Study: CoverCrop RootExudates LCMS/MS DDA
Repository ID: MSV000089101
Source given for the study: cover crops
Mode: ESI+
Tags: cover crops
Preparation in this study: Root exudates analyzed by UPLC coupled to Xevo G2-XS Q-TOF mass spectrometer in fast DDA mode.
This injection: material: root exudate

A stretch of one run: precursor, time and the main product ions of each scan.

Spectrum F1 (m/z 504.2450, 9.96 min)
74.928 500
105.070 706
110.107 603
136.053 655
138.096 551
209.203 758
233.936 999
247.098 517
267.203 878
295.151 844
295.172 844
312.053 792
367.150 465
380.134 448
408.167 431
422.129 706
423.120 982
424.148 655
446.796 448
463.234 500
464.260 737
465.269 500

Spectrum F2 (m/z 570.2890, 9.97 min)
89.062 500
165.090 608
170.090 543
248.036 500
251.036 543
253.145 782
265.156 760
271.148 999
294.109 651
297.138 586
319.128 478
361.680 478
362.245 999
375.190 500
381.873 564
481.771 608
513.758 543
538.337 586
548.295 608
552.374 564
553.404 478
554.111 716

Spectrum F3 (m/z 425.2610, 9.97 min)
113.017 159
113.022 94
147.129 275
189.124 86
216.112 92
219.090 118
253.258 147
254.128 107
313.108 304
322.162 131
323.167 212
324.314 97
334.955 257
335.256 999
335.274 427
336.231 81
336.281 149
337.250 107
340.162 110
341.176 220
349.078 89
369.166 275

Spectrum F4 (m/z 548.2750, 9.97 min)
155.074 431
185.138 842
223.129 999
225.068 509
234.151 450
243.124 764
290.213 842
303.170 431
321.239 568
367.244 725
390.225 646
403.311 744
407.235 744
424.154 548
425.105 744
426.138 568
439.284 509
467.169 450
467.225 470
472.301 666
526.627 588
528.808 450

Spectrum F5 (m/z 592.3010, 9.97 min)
87.088 999
105.066 519
125.056 500
133.088 500
149.104 879
214.120 480
244.046 440
294.096 440
307.056 440
317.251 819
334.158 480
347.243 819
350.171 500
360.092 440
371.175 779
415.268 480
423.207 500
424.830 460
450.266 599
518.344 679
551.298 519
552.134 779

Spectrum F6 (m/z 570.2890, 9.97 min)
80.945 406
103.062 559
139.076 542
171.066 457
171.119 457
181.121 423
193.126 491
232.114 677
242.145 610
265.039 423
278.223 999
279.207 406
330.188 779
339.147 406
350.380 491
371.139 491
371.224 440
426.264 610
459.301 423
473.190 660
530.325 423
534.222 457

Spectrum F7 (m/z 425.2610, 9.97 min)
105.074 114
116.103 69
140.957 85
197.174 122
219.104 157
240.131 90
323.155 239
335.255 999
335.276 279
336.244 106
340.117 72
340.163 208
343.123 151
344.229 126
344.349 183
369.174 100
384.200 77
384.258 141
394.803 109
396.206 111
405.916 93
407.268 90

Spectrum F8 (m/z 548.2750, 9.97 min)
59.052 554
105.061 495
111.043 534
174.889 495
210.190 455
263.158 455
279.168 475
294.120 455
341.177 475
371.168 831
375.188 574
404.984 495
418.277 475
424.163 613
426.147 851
456.320 455
460.121 475
503.264 594
506.334 475
509.234 969
509.299 999
527.997 495

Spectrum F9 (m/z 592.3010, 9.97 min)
105.070 436
121.070 617
133.083 617
161.103 999
171.123 490
244.063 872
281.104 509
337.896 672
365.141 454
371.161 708
424.220 454
429.441 436
438.224 563
467.901 672
471.094 636
506.257 436
516.110 472
547.320 545
549.307 436
551.082 436
552.995 854
553.063 436

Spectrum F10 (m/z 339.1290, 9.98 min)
82.002 259
107.082 247
109.110 494
117.068 247
125.081 999
132.079 364
142.938 458
167.070 306
180.097 388
188.120 294
204.133 306
209.984 270
227.094 294
233.068 423
235.130 282
239.910 282
253.206 846
254.103 282
280.269 259
281.190 353
295.030 282
299.250 282

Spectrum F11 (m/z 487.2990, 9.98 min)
365.145 999
365.158 281
366.155 45
383.155 48
441.268 22

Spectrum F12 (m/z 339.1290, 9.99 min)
55.053 604
128.071 541
142.934 916
142.942 895
148.111 479
152.127 583
210.145 833
212.264 500
223.167 604
225.146 500
239.082 791
244.974 999
249.115 500
253.108 583
257.157 500
277.081 520
281.196 500
281.231 500
294.181 729
298.212 791
303.212 583
324.180 500

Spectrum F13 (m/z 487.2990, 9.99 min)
365.147 999
383.155 40
406.173 41

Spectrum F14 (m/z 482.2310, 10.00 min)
177.137 305
189.064 212
227.196 999
227.212 742
232.174 220
257.151 186
264.162 271
290.220 203
321.266 474
343.144 195
367.232 449
380.174 254
382.837 601
389.203 186
403.341 195
408.402 271
421.270 610
421.682 195
439.229 195
441.310 288
442.290 398
482.227 323

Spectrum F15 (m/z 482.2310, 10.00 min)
83.089 369
121.964 522
125.062 407
131.064 318
160.054 446
160.197 306
184.112 649
204.914 815
227.195 614
227.208 999
228.198 318
228.214 395
231.164 497
253.062 369
265.334 382
267.136 357
274.172 420
332.174 318
344.316 395
353.269 395
368.128 548
442.372 357

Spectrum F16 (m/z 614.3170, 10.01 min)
227.201 999
228.208 121
466.801 38

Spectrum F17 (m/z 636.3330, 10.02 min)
105.072 438
105.078 503
133.093 563
146.092 459
184.096 436
225.135 700
270.174 459
340.845 563
353.690 436
424.161 402
485.273 413
487.421 666
524.252 494
613.847 999
614.327 655
633.326 574

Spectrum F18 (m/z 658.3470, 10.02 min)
195.080 97
227.199 999
227.210 254
228.207 267
257.101 100
337.104 121
339.169 153
348.265 94
387.255 107
401.364 121
451.723 134
467.326 147
486.337 221
493.268 187
553.585 104
566.223 97
593.318 110
593.588 110
618.410 131

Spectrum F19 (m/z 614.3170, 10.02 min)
133.088 55
227.202 999
228.211 141
353.204 35
371.172 26
597.400 40
597.427 51

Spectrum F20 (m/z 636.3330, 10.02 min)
133.087 935
217.164 576
365.150 589
371.173 628
435.210 692
492.703 999
500.553 730
511.276 525
585.288 474

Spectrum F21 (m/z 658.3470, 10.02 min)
89.062 144
177.111 92
212.955 120
227.198 999
227.210 310
228.203 425
228.217 134
242.012 125
265.164 98
271.232 82
330.878 86
334.190 82
576.949 185
598.348 77
642.458 91

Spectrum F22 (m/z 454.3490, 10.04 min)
89.058 141
89.069 53
99.117 52
133.089 445
177.104 51
177.119 185
202.183 42
239.145 24
266.108 25
329.186 28
333.151 24
355.204 94
356.218 45
371.161 233
372.166 999
373.089 43
373.164 418
397.219 27
413.271 24
414.229 29
436.305 31
446.810 28

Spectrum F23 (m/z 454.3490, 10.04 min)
57.074 42
71.084 34
85.106 27
89.062 153
99.116 39
107.067 29
133.089 219
134.092 57
177.117 79
195.121 38
296.965 28
297.160 51
343.140 41
355.210 95
371.167 144
372.166 999
372.183 167
373.148 87
373.170 426
373.185 72
413.268 111
414.229 35

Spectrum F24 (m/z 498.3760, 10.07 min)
85.104 167
87.051 178
89.062 999
113.131 87
117.094 115
133.088 896
134.099 91
155.180 195
177.111 162
199.204 136
239.144 89
243.239 154
260.196 124
327.207 235
352.213 104
372.160 119
377.205 174
388.115 89
393.325 126
408.332 91
438.309 135
486.090 263

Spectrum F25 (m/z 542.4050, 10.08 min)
57.070 138
85.104 187
89.058 367
89.066 407
117.089 136
131.069 105
133.087 999
134.088 113
155.173 66
155.181 70
161.122 67
177.105 132
177.117 134
199.208 123
221.140 141
243.229 62
371.173 74
371.233 74
443.204 116
463.287 111
463.307 120
486.280 75

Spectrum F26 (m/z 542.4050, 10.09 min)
71.090 135
83.089 52
85.103 225
89.057 250
89.064 714
113.128 68
117.093 94
131.074 52
133.088 999
134.085 58
177.113 203
200.204 69
219.968 52
221.138 87
243.226 155
243.238 147
307.159 115
414.271 112
463.299 340
463.314 220
507.478 74
525.397 63

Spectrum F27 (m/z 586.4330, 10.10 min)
89.060 610
99.111 57
99.122 82
117.087 91
117.095 66
133.087 999
155.176 65
177.110 160
243.226 70
244.236 70
287.252 135
287.269 49
349.301 62
353.229 52
371.183 86
381.164 51
411.815 65
415.242 85
415.258 84
460.081 51
481.997 63
570.450 106

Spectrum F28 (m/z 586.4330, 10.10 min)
85.101 108
85.108 71
89.060 327
117.091 189
117.098 61
133.086 999
155.184 108
156.190 67
177.103 102
177.115 516
199.216 115
221.140 131
243.233 266
284.182 67
287.254 86
371.171 86
415.255 89
462.935 65
504.423 97
546.950 73
569.420 72
569.435 75

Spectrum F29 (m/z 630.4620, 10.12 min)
89.060 110
113.140 82
117.086 63
133.089 999
172.052 53
177.108 163
177.117 154
189.163 51
195.070 65
243.238 48
287.261 86
301.143 122
371.170 131
372.238 50
425.217 65
472.248 69
503.257 51
531.336 96
575.814 53
613.458 70
620.447 50
630.461 185

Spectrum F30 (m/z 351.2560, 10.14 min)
137.053 22
137.062 28
269.206 999
270.208 66
311.209 35
311.252 24

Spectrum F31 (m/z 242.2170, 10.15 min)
79.054 232
84.079 180
88.078 507
93.075 283
102.085 375
102.094 999
103.093 395
107.086 180
114.957 395
116.105 508
130.119 180
160.095 283
161.111 172
172.082 223
177.202 223
186.186 189
200.201 206
201.074 180
216.068 232
224.231 180
224.240 224
227.073 318

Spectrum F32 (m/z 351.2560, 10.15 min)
89.067 70
136.056 30
149.062 44
173.125 24
179.114 23
191.078 47
191.105 26
207.104 50
223.097 29
237.136 29
247.148 22
249.980 30
263.181 64
269.205 999
270.204 86
270.213 55
277.109 50
291.128 32
291.193 27
305.179 38
333.218 22
334.216 74

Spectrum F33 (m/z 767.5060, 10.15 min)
133.095 9
157.084 10
228.156 8
355.281 8
373.175 13
382.149 9
389.144 8
442.282 13
509.835 7
585.295 12
595.244 8
595.873 23
601.208 8
602.143 9
622.359 8
648.255 17
664.049 7
684.929 17
707.297 7
710.152 7
726.404 21
767.517 999

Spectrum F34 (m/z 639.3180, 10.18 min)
109.097 640
164.111 538
176.999 947
183.184 640
311.255 768
341.254 538
353.162 999
408.279 589
445.213 615
490.708 871
519.330 742
521.150 742
529.898 922
541.158 589
542.426 742
547.376 640
573.140 538
581.336 666
583.695 666
617.386 717
627.120 615
636.705 564

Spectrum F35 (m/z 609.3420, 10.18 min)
160.832 518
166.073 685
177.109 481
179.145 648
246.053 481
296.868 574
339.031 740
353.205 592
416.905 814
423.231 648
437.225 666
465.226 851
469.267 999
474.271 611
476.987 740
485.065 500
534.025 537
546.314 796
557.415 962
575.805 537
589.305 611
607.299 518

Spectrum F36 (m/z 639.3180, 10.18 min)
95.084 322
138.066 435
202.051 354
279.049 322
335.222 693
387.175 322
397.232 532
397.970 564
403.240 354
410.728 322
416.065 403
468.061 999
468.813 387
468.980 338
487.048 387
498.720 483
558.052 532
581.123 338
588.093 612
598.631 451
602.636 354
627.152 338

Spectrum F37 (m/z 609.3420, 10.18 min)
102.066 313
147.073 590
191.059 361
284.139 313
313.130 349
317.050 301
371.171 301
381.804 325
390.250 301
419.220 325
434.281 421
441.247 361
446.186 493
465.207 482
465.237 397
465.252 939
467.204 361
467.216 351
479.248 578
501.302 999
552.302 445
597.731 313

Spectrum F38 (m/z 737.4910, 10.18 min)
103.036 12
156.801 10
198.118 12
214.147 12
296.216 16
309.137 9
377.165 15
470.219 9
480.358 9
494.258 14
556.815 9
586.307 9
586.651 12
653.223 8
676.790 10
688.974 9
691.325 20
696.925 8
700.276 8
721.419 11
731.754 9
737.501 999

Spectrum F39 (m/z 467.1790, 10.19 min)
133.087 49
139.036 60
163.146 43
165.093 43
195.029 49
198.966 517
198.975 119
217.042 43
242.950 170
242.958 147
262.168 47
271.056 55
274.123 117
303.210 51
311.099 264
355.077 999
356.076 166
363.181 62
385.185 51
430.379 53
438.804 132
449.208 45

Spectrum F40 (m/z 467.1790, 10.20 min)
89.062 49
116.992 51
151.118 51
169.133 65
182.163 63
198.965 376
216.049 59
224.948 69
242.957 267
243.957 91
267.996 99
268.113 55
277.125 67
305.143 71
311.092 471
337.067 79
349.313 83
355.078 999
356.099 85
385.340 49
385.845 236
407.324 53

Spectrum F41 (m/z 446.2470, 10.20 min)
124.083 322
139.076 301
142.009 269
167.146 215
184.106 215
185.134 515
201.114 387
204.133 419
206.096 279
209.095 301
217.200 515
243.210 269
272.194 451
288.212 999
313.106 236
348.306 355
362.849 312
366.169 226
369.326 258
387.238 301
406.294 269
427.271 258

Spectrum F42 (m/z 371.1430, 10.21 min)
84.960 151
108.096 193
131.090 277
149.027 151
170.995 210
179.075 176
188.114 202
215.105 168
224.137 151
231.176 269
233.066 252
236.089 277
249.127 243
259.050 621
259.067 662
260.066 462
269.242 369
289.237 218
321.253 218
329.098 277
331.212 999
354.318 160

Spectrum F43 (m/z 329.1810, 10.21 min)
81.965 55
132.102 31
143.090 32
149.030 33
171.078 124
171.089 69
187.111 999
188.104 38
188.114 115
199.107 36
205.096 46
210.131 35
213.129 217
214.129 40
223.051 34
227.136 32
227.146 104
253.186 36
269.189 78
285.783 43
289.270 93
312.266 40

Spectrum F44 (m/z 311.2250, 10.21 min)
93.074 207
107.047 258
107.086 402
109.107 226
122.109 195
162.124 151
173.110 151
185.102 233
202.064 163
207.106 157
217.067 157
223.157 478
230.126 189
251.094 207
251.184 239
251.200 151
254.198 201
261.266 151
269.144 220
269.300 151
280.138 157
294.145 999

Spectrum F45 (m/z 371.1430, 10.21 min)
127.107 82
131.030 85
169.094 189
177.000 78
177.085 110
187.114 131
188.117 146
229.156 78
242.142 82
258.229 132
259.060 999
259.072 198
260.064 224
285.225 118
307.181 110
307.268 125
330.138 100
331.201 274
331.218 103
337.169 78
340.231 239
354.318 132

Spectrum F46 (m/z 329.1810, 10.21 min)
69.071 61
133.035 59
143.082 42
145.073 56
157.066 122
162.906 45
167.086 59
171.078 67
184.888 42
187.112 999
188.119 157
189.011 37
199.139 46
213.129 143
214.126 53
228.141 40
241.114 79
251.187 199
284.236 48
312.281 61
314.118 38
314.155 38

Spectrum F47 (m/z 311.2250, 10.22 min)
69.073 999
79.055 613
95.090 568
101.024 954
105.000 522
116.864 682
123.115 522
128.009 545
167.048 545
184.110 545
188.116 568
189.000 613
189.060 568
193.124 522
206.103 545
213.163 818
254.144 886
254.200 682
255.164 545
275.054 749
283.156 886
294.215 977

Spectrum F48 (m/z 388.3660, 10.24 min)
58.068 24
91.054 401
296.332 999
297.331 142
297.349 36

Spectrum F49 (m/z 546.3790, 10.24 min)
89.055 252
89.062 140
121.068 126
133.089 999
134.092 135
165.087 352
177.115 251
191.101 145
209.111 144
209.120 263
221.134 123
247.201 536
247.215 201
271.164 130
273.224 191
291.231 717
291.249 225
335.263 144
403.229 260
403.245 151
468.300 132
530.379 229

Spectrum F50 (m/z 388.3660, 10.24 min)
91.054 366
92.061 37
296.332 999
297.335 116

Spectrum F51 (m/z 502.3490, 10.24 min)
71.084 194
85.103 456
89.060 422
121.062 264
133.086 707
133.093 448
165.093 607
177.117 369
210.128 281
221.135 198
247.037 179
247.203 319
247.216 270
271.153 171
279.085 148
291.238 999
359.207 676
360.212 173
381.136 141
412.204 179
461.287 175
463.258 186

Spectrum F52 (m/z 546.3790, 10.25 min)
89.060 659
89.068 102
121.067 175
133.086 999
134.087 92
147.083 178
165.087 175
165.097 464
177.109 177
191.110 336
209.116 414
247.205 259
279.170 134
291.232 955
292.234 81
315.187 159
316.201 105
403.225 318
403.246 103
443.220 107
505.290 94
529.380 221

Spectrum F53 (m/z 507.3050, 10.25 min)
355.083 159
384.128 45
385.117 83
467.205 999

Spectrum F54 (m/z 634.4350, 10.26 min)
85.104 121
89.058 413
121.067 92
131.071 276
133.087 999
165.094 333
175.093 108
177.114 511
178.117 92
247.207 162
271.165 130
291.232 787
317.254 137
335.263 151
403.231 150
423.314 93
483.507 105
491.286 302
491.302 105
510.737 126
617.424 595
618.427 235

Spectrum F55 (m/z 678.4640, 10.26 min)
89.060 198
89.066 260
131.074 122
133.086 568
177.109 372
177.119 578
179.136 138
191.109 113
219.136 240
221.140 216
247.208 334
273.217 158
273.230 186
291.232 608
292.235 322
309.197 115
335.269 300
403.239 145
535.316 214
661.453 758
662.450 264
678.473 999

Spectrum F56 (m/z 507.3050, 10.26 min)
311.096 62
355.082 142
384.121 43
385.116 97
467.205 999

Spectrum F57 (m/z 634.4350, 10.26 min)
89.056 81
89.061 269
121.064 105
131.071 194
133.087 999
165.090 135
177.109 227
177.119 259
209.120 112
235.128 79
247.203 248
247.221 81
255.163 107
291.235 769
292.241 78
335.266 332
336.260 102
491.289 195
617.428 367
618.423 102
618.437 190
634.439 168

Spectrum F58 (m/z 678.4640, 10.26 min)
89.061 306
131.070 215
133.086 999
175.099 135
177.112 619
209.115 124
221.138 183
235.139 122
247.220 200
255.163 141
265.167 115
291.225 116
291.238 161
292.237 120
309.189 87
335.253 142
335.267 381
535.301 134
661.442 410
661.462 401
662.445 292
662.465 270

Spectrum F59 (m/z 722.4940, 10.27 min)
85.108 69
89.062 280
127.151 87
131.071 138
133.087 690
170.184 60
177.111 394
221.141 100
247.200 81
248.218 58
267.194 58
273.224 56
274.238 73
291.234 381
292.225 61
335.257 161
353.216 75
617.440 70
705.473 441
705.497 282
706.479 303
722.495 999

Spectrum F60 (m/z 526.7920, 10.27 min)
80.945 105
89.058 177
133.083 156
166.126 126
188.098 160
210.120 122
248.152 232
261.982 109
283.169 240
312.109 131
328.213 109
368.267 139
371.798 147
381.246 160
390.926 135
407.220 181
425.371 261
427.031 122
454.309 299
478.072 118
487.234 999
496.302 152
